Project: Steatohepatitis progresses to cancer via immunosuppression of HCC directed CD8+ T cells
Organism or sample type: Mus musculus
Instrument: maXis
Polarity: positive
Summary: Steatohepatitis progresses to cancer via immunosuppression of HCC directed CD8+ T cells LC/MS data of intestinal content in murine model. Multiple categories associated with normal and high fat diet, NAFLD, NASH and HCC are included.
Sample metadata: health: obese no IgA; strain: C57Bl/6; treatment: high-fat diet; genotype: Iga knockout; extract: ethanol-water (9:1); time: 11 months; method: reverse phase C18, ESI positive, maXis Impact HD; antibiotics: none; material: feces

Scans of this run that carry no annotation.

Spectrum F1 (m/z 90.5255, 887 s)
87.0041[999]; 88.0030[142]; 79.0172[97]; 88.0219[90]; 77.9999[74]; 87.9075[34]; 74.9940[33]; 78.9976[28]

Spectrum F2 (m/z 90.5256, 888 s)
87.0035[999]; 88.0227[490]; 79.0176[320]; 77.9968[170]; 88.0044[147]; 82.9886[65]; 87.9637[34]; 83.9953[20]

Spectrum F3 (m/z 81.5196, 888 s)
79.0171[999]; 76.5133[393]; 76.5697[95]; 79.5085[92]; 76.7384[32]

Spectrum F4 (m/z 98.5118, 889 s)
96.0082[999]; 87.0041[608]; 78.0002[140]; 97.0083[140]; 88.0050[118]; 91.8612[87]; 86.0018[81]; 89.0009[81]; 86.9795[65]

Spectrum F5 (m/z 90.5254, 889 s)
87.0038[999]; 88.0215[168]; 77.9972[106]; 79.0174[87]; 88.0039[27]; 88.0431[25]; 88.9982[25]; 82.9958[21]

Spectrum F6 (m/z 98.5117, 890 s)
87.0033[999]; 96.0083[558]; 77.9972[237]; 90.9485[123]; 95.0088[114]; 86.0121[112]; 88.0244[85]; 95.9910[78]; 97.0109[78]; 96.0479[74]

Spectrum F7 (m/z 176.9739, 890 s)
131.0018[999]; 149.0099[231]; 158.9658[200]; 162.9781[200]; 167.0239[180]; 153.9362[123]; 125.9875[106]; 144.9616[97]; 153.9762[91]; 96.9373[86]

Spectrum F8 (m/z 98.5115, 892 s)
87.0030[999]; 96.0088[596]; 77.9984[149]; 86.0055[105]; 97.0083[73]; 90.9455[49]; 88.0026[43]; 81.9588[40]; 89.8600[33]; 95.0082[33]

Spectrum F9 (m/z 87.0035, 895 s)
84.0146[999]; 75.0085[368]; 77.0018[230]; 87.0025[230]

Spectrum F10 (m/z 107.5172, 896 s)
86.0042[999]; 93.0201[758]; 84.0138[494]; 95.0128[395]; 77.0009[252]; 87.0038[181]; 102.0274[181]; 89.9871[176]; 87.9638[154]; 98.0130[148]

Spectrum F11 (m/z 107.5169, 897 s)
86.0062[999]; 93.0201[365]; 84.0146[325]; 95.0101[225]; 77.9945[221]; 87.0033[168]; 105.0282[168]; 102.0181[101]; 79.0513[50]

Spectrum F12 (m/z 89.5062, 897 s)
87.0034[999]; 86.0061[109]; 77.9989[58]

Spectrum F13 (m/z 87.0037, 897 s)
87.0033[999]; 77.9974[202]; 84.9586[97]; 77.0022[21]; 80.0854[19]; 82.9979[17]

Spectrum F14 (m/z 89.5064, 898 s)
87.0037[999]; 77.9980[181]; 86.0077[44]; 88.0032[32]; 74.9354[30]; 76.9988[25]

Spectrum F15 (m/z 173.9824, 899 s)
90.9469[999]; 173.9857[758]; 155.9729[717]; 149.9616[671]; 150.9695[617]; 150.0149[556]; 131.9736[537]; 132.9581[501]; 131.0019[495]; 131.9319[437]

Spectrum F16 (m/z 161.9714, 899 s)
141.9606[999]; 159.9702[635]; 97.9688[494]; 118.9428[468]; 113.9630[194]; 136.9575[194]; 139.9802[180]; 131.9769[154]; 121.9648[140]; 138.9908[134]

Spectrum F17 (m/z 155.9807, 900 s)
150.9685[999]; 90.9463[539]; 111.9845[438]; 132.9614[438]; 142.9521[362]; 100.9463[252]; 129.9960[214]; 128.9520[189]; 113.9641[176]; 131.9742[126]

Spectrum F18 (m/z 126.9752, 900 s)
84.9586[999]; 102.9697[389]; 125.0792[235]; 102.9468[164]; 118.9684[154]; 93.0201[141]; 116.9712[121]; 88.9501[90]; 115.9440[90]; 119.0043[87]

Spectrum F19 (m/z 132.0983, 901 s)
86.0952[999]; 113.9639[634]; 90.9474[480]; 98.0091[221]; 108.9591[120]; 88.9519[116]; 90.9056[112]; 74.9379[107]; 115.9639[101]; 97.0133[90]

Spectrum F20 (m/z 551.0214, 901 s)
526.9942[999]; 115.9578[215]; 247.9355[166]; 527.4973[149]; 256.9663[106]; 527.9821[84]; 496.2216[68]; 229.9218[63]; 95.0158[60]; 259.9292[57]

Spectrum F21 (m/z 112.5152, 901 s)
90.9472[999]; 87.0036[830]; 88.0039[778]; 99.0120[641]; 97.0098[626]; 98.0064[460]; 100.9425[432]; 96.0091[368]; 99.9448[358]; 77.9973[266]
